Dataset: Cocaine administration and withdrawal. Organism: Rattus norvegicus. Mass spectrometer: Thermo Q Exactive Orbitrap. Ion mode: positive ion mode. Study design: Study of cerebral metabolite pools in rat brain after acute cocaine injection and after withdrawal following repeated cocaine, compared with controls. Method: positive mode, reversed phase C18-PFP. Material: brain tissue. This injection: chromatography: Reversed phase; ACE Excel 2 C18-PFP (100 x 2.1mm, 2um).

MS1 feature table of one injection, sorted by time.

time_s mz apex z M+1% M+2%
265 625.9 1.0e5 - - -
265 627.6 5.5e4 - - -
265 841.2 4.7e4 - - -
265 991.4 3.9e4 - - -
265 230.2 2.9e4 - - -
265 830.6 5.8e4 - - -
265 992.0 5.2e4 1 99 -
265 978.4 3.5e4 - - -
265 476.4 3.1e4 - - -
265 982.4 1.1e5 1 69 -
265 640.5 8.3e4 - - -
265 486.3 6.9e4 1 52 -
265 641.3 5.6e4 - - -
265 485.0 5.3e4 - - -
265 634.9 4.9e4 1 47 -
265 642.3 4.7e4 1 35 -
265 623.4 3.2e4 - - -
266 991.0 5.1e4 - - -
266 483.0 3.3e4 - - -
266 291.2 2.9e4 - - -
266 965.6 7.7e4 - - -
266 496.0 7.3e4 1 52 -
266 873.3 6.3e4 - - -
266 655.1 5.7e4 - - -
266 290.2 5.0e4 - - -
266 843.0 4.7e4 - - -
266 212.2 3.7e4 - - -
266 658.6 3.4e4 - - -
267 919.1 8.7e4 - - -
267 865.9 7.6e4 1 62 -
267 857.4 6.1e4 - - -
267 507.1 6.0e4 - - -
267 933.4 6.0e4 - - -
267 762.8 4.4e4 - - -
267 881.6 4.1e4 - - -
267 852.6 3.6e4 - - -
267 508.3 3.6e4 - - -
267 769.2 3.2e4 - - -
267 774.1 3.0e4 - - -
268 846.8 8.0e4 - - -
268 465.3 7.6e4 1 50 -
268 917.3 7.1e4 - - -
268 942.2 6.5e4 1 57 -
268 871.0 6.4e4 - - -
268 684.5 5.6e4 - - -
268 908.9 5.2e4 - - -
268 770.5 5.2e4 - - -
268 927.7 4.6e4 - - -
268 903.0 4.5e4 - - -
268 770.0 4.2e4 - - -
268 789.1 4.1e4 - - -
268 944.2 4.1e4 1 77 -
268 751.5 4.0e4 - - -
268 823.2 4.0e4 1 69 -
268 723.1 3.9e4 - - -
268 970.1 3.7e4 - - -
268 874.9 3.6e4 - - -
268 787.7 3.5e4 - - -
268 777.9 3.5e4 1 61 -
268 913.1 3.1e4 - - -
268 665.3 3.1e4 - - -
268 938.6 3.0e4 - - -
268 500.9 3.0e4 - - -
268 679.9 2.9e4 - - -
268 805.5 1.2e5 - - -
268 809.2 1.1e5 - - -
268 247.2 8.3e4 1 22 -
268 819.1 6.9e4 - - -
268 872.5 6.9e4 1 55 -
268 804.3 6.0e4 - - -
268 819.9 5.9e4 - - -
268 868.7 5.9e4 1 69 -
268 888.5 5.6e4 1 64 -
268 702.6 5.5e4 - - -
268 967.6 5.4e4 - - -
268 518.0 5.3e4 - - -
268 893.6 5.1e4 - - -
268 882.2 5.0e4 - - -
268 880.1 5.0e4 1 51 -
268 890.6 4.9e4 1 62 -
268 886.7 4.9e4 - - -
268 884.9 4.2e4 - - -
268 783.9 3.9e4 - - -
268 519.1 3.7e4 - - -
268 850.9 3.6e4 - - -
268 939.9 3.6e4 - - -
268 822.7 3.5e4 1 79 -
268 509.4 3.5e4 - - -
268 505.1 3.2e4 1 42 -
268 756.7 3.0e4 - - -
269 803.7 1.1e5 - - -
269 817.3 1.0e5 1 78 -
269 830.5 8.9e4 - - -
269 449.5 8.3e4 1 43 -
269 815.7 7.4e4 - - -
269 876.3 7.4e4 1 47 -
269 819.5 7.0e4 1 49 -
269 805.1 6.9e4 1 58 -
269 255.3 5.8e4 - - -
269 807.9 5.8e4 - - -
269 808.9 5.8e4 - - -
269 839.7 5.5e4 1 43 -
269 977.9 4.8e4 - - -
269 879.0 4.8e4 - - -
269 885.7 4.4e4 - - -
269 931.5 4.0e4 - - -
269 856.8 4.0e4 - - -
269 832.5 3.7e4 - - -
269 956.1 3.6e4 - - -
269 940.6 3.0e4 - - -
269 893.0 2.9e4 - - -
269 210.2 1.0e5 - - -
269 810.7 7.6e4 1 74 -
269 699.3 7.0e4 - - -
269 529.1 6.7e4 - - -
269 830.1 6.5e4 - - -
269 985.5 4.6e4 - - -
269 701.2 4.2e4 - - -
269 433.6 3.7e4 - - -
269 863.9 3.7e4 - - -
269 842.5 3.4e4 - - -
269 389.4 3.4e4 - - -
269 520.8 3.1e4 - - -
269 838.1 1.1e5 - - -
269 992.6 1.1e5 - - -
269 208.2 9.0e4 - - -
269 935.6 7.6e4 - - -
269 858.4 6.9e4 1 48 -
269 871.9 6.2e4 - - -
269 841.9 5.7e4 - - -
269 797.5 5.5e4 - - -
269 231.2 4.9e4 - - -
269 981.1 4.6e4 1 75 -
269 512.3 3.8e4 - - -
269 535.8 3.6e4 - - -
269 714.0 3.4e4 - - -
269 92.5 3.3e4 - - -
269 910.9 3.3e4 - - -
269 937.6 2.8e4 - - -
270 322.3 1.1e5 1 17 -
270 540.0 5.8e4 - - -
270 912.7 5.1e4 - - -
270 825.1 4.4e4 - - -
270 522.7 4.4e4 - - -
270 996.5 4.2e4 - - -
270 976.9 4.1e4 - - -
270 956.9 3.9e4 - - -
270 916.0 3.5e4 - - -
270 531.5 3.4e4 - - -
270 863.1 3.4e4 - - -
270 808.2 5.2e4 - - -
270 806.5 4.5e4 - - -
270 795.4 4.4e4 - - -
270 787.1 4.0e4 1 70 -
270 533.8 4.0e4 - - -
270 985.1 4.0e4 - - -
270 820.9 3.6e4 - - -
270 862.4 3.5e4 - - -
270 552.4 3.4e4 - - -
270 731.4 2.9e4 - - -
271 926.4 1.3e5 1 46 -
271 868.6 1.2e5 - - -
271 772.2 8.0e4 - - -
271 964.6 7.2e4 - - -
271 550.9 6.8e4 - - -
271 930.6 4.6e4 - - -
271 930.0 4.5e4 - - -
271 914.6 3.6e4 - - -
271 562.0 9.1e4 - - -
271 331.2 5.5e4 - - -
271 743.2 4.5e4 - - -
271 728.7 3.3e4 - - -
272 983.9 4.9e4 - - -
272 817.7 4.4e4 - - -
272 314.2 3.9e4 - - -
272 330.6 3.7e4 - - -
272 568.9 3.5e4 - - -
272 938.6 3.0e4 - - -
272 560.0 2.9e4 - - -
272 861.4 6.3e4 - - -
272 918.4 6.1e4 - - -
272 573.1 5.0e4 - - -
272 903.5 4.0e4 - - -
272 963.8 3.4e4 - - -
272 898.2 3.1e4 - - -
272 870.8 8.6e4 - - -
272 192.2 7.4e4 - - -
272 823.1 4.5e4 - - -
272 822.3 3.7e4 - - -
273 584.1 9.1e4 1 23 14
273 889.7 7.2e4 1 39 -
273 895.2 5.2e4 1 59 -
273 827.5 4.8e4 - - -
273 989.9 4.2e4 - - -
273 924.4 3.9e4 1 92 -
273 833.3 3.3e4 - - -
273 579.6 3.2e4 - - -
273 872.3 2.8e4 - - -
273 897.4 2.8e4 - - -
273 180.1 7.7e4 - - -
273 595.1 6.9e4 1 39 -
273 830.5 4.4e4 - - -
273 591.9 3.5e4 - - -
273 834.6 3.0e4 - - -
273 571.1 2.8e4 - - -
273 213.1 2.8e4 - - -
274 821.3 1.2e5 - - -
274 906.3 3.3e4 - - -
274 912.1 2.9e4 - - -
274 802.6 5.0e4 - - -
274 940.2 3.4e4 - - -
275 200.6 5.4e4 - - -
275 818.6 4.7e4 - - -
275 617.1 3.9e4 1 38 -
275 920.2 3.8e4 - - -
275 317.3 3.1e4 - - -
275 873.5 2.8e4 - - -
275 973.5 4.0e4 - - -
275 160.6 3.0e4 - - -
275 615.4 2.8e4 - - -
276 959.4 3.2e4 - - -
276 990.6 3.0e4 - - -
276 223.1 9.9e4 - - -
276 978.1 5.5e4 - - -
276 513.7 3.0e4 - - -
277 763.1 3.4e4 - - -
278 95.4 1.2e5 - - -
278 527.8 3.1e4 - - -
278 659.3 2.8e4 - - -
278 943.1 9.9e4 - - -
279 195.6 8.5e4 - - -
279 532.4 3.3e4 - - -
279 554.1 3.5e4 - - -
279 153.2 3.7e4 - - -
281 242.4 6.6e4 - - -
281 255.5 4.7e4 - - -
282 160.8 2.8e4 - - -
282 594.3 2.8e4 1 56 -
283 244.3 3.5e4 - - -
283 621.0 3.0e4 - - -
283 202.1 3.0e4 - - -
284 396.3 6.4e4 - - -
284 401.4 3.2e4 - - -
284 379.3 3.1e4 - - -
284 915.5 2.9e4 - - -
285 195.2 5.4e4 - - -
285 200.4 5.0e4 - - -
285 228.3 4.8e4 - - -
286 789.9 4.8e4 - - -
286 965.5 9.8e4 - - -
286 244.2 7.0e4 1 11 -
286 212.9 3.2e4 - - -
287 966.4 9.7e4 - - -
287 795.7 3.3e4 - - -
288 989.9 1.1e5 - - -
288 164.3 4.7e4 - - -
288 828.9 3.2e4 - - -
288 831.0 3.1e4 - - -
289 915.7 1.3e5 - - -
289 960.3 7.5e4 - - -
289 952.1 4.5e4 - - -
289 822.1 1.2e5 - - -
289 919.0 1.2e5 - - -
289 905.8 1.1e5 - - -
289 840.4 9.7e4 - - -
289 970.5 9.3e4 - - -
289 838.0 4.0e4 - - -
290 834.9 1.3e5 1 76 25
290 853.2 1.2e5 - - -
290 843.6 1.1e5 1 77 -
290 957.0 1.1e5 - - -
290 854.9 7.6e4 - - -
290 873.3 4.8e4 - - -
290 864.9 4.4e4 - - -
290 866.2 1.3e5 - - -
290 899.4 1.2e5 - - -
290 919.6 1.2e5 - - -
290 912.5 1.1e5 - - -
290 894.1 1.0e5 - - -
290 952.7 9.4e4 1 70 -
290 988.5 9.0e4 - - -
290 891.2 7.8e4 - - -
290 860.4 7.4e4 - - -
290 885.5 7.3e4 - - -
290 815.1 3.4e4 - - -
291 875.0 8.8e4 - - -
291 888.8 7.1e4 - - -
291 930.6 6.4e4 - - -
291 740.6 6.4e4 1 25 -
291 905.4 5.4e4 - - -
291 971.9 4.5e4 - - -
291 901.0 8.9e4 - - -
291 803.7 7.2e4 - - -
291 856.9 7.1e4 - - -
291 850.0 3.7e4 - - -
291 206.3 3.5e4 - - -
291 740.0 1.2e5 - - -
291 761.4 1.0e5 - - -
291 806.4 1.0e5 1 42 -
291 823.0 9.0e4 - - -
291 781.7 8.2e4 1 71 -
291 951.3 7.0e4 - - -
291 810.7 6.0e4 - - -
292 987.6 1.2e5 - - -
292 850.8 9.7e4 - - -
292 865.7 9.1e4 - - -
292 839.8 8.2e4 - - -
292 721.3 5.8e4 - - -
292 725.9 5.2e4 - - -
292 889.6 4.7e4 - - -
292 179.5 3.0e4 - - -
292 958.9 1.0e5 - - -
292 884.8 8.2e4 - - -
292 811.6 7.9e4 - - -
292 876.7 5.2e4 - - -
292 824.5 4.7e4 - - -
292 898.7 4.1e4 - - -
292 763.7 3.7e4 1 20 -
292 923.1 3.0e4 - - -
292 172.3 2.9e4 - - -
293 871.7 9.2e4 - - -
293 835.9 6.3e4 - - -
293 856.4 5.7e4 - - -
293 947.3 5.6e4 - - -
293 785.9 5.1e4 - - -
293 841.8 3.8e4 - - -
293 788.6 1.2e5 - - -
293 985.4 6.8e4 - - -
293 748.4 5.8e4 - - -
293 814.4 5.8e4 - - -
293 896.4 5.5e4 - - -
293 858.3 3.4e4 - - -
293 183.2 2.8e4 - - -
294 405.3 6.8e4 1 41 -
294 998.0 5.8e4 - - -
294 862.6 5.1e4 - - -
294 894.8 4.9e4 - - -
294 841.0 3.1e4 - - -
294 374.9 7.8e4 - - -
294 293.8 5.7e4 - - -
294 922.1 5.4e4 - - -
294 263.0 5.0e4 - - -
294 374.1 5.0e4 - - -
294 265.0 5.0e4 - - -
294 908.1 4.9e4 - - -
294 863.5 4.7e4 - - -
294 408.5 4.4e4 1 32 -
294 94.1 3.4e4 - - -
294 296.9 2.9e4 - - -
295 253.1 6.6e4 - - -
295 927.0 6.3e4 - - -
295 936.1 3.6e4 - - -
295 270.2 3.2e4 - - -
295 310.7 3.0e4 - - -
295 782.0 8.0e4 - - -
295 995.7 8.0e4 1 41 -
295 805.0 5.8e4 - - -
295 999.8 4.8e4 - - -
295 917.6 3.8e4 - - -
295 842.9 3.5e4 - - -
296 95.5 1.2e5 - - -
296 961.3 4.8e4 - - -
296 920.9 4.7e4 - - -
296 863.1 4.1e4 - - -
296 850.3 2.9e4 - - -
296 971.0 1.1e5 1 67 -
296 916.9 7.5e4 - - -
296 905.2 6.8e4 - - -
296 989.4 4.9e4 - - -
296 923.7 3.9e4 - - -
296 470.3 2.9e4 - - -
296 898.6 1.1e5 - - -
296 925.7 5.7e4 - - -
296 978.5 5.1e4 - - -
296 795.2 5.0e4 - - -
296 721.1 4.2e4 - - -
296 988.1 3.4e4 - - -
296 908.9 3.2e4 - - -
297 828.0 8.6e4 - - -
297 505.6 4.1e4 1 46 -
297 299.3 3.8e4 - - -
297 194.8 3.7e4 - - -
297 955.6 2.8e4 - - -
297 179.2 7.9e4 - - -
297 993.5 5.9e4 1 60 -
297 935.7 4.9e4 - - -
297 897.6 4.5e4 - - -
298 995.6 5.4e4 - - -
298 200.2 4.8e4 - - -
298 999.5 4.1e4 - - -
298 803.4 3.6e4 - - -
298 865.7 3.1e4 - - -
298 467.4 8.2e4 - - -
298 473.5 8.1e4 1 51 -
298 451.2 7.5e4 1 21 -
298 937.0 6.9e4 - - -
298 911.6 2.8e4 - - -
299 498.1 3.9e4 - - -
299 811.0 3.0e4 - - -
299 343.3 2.9e4 - - -
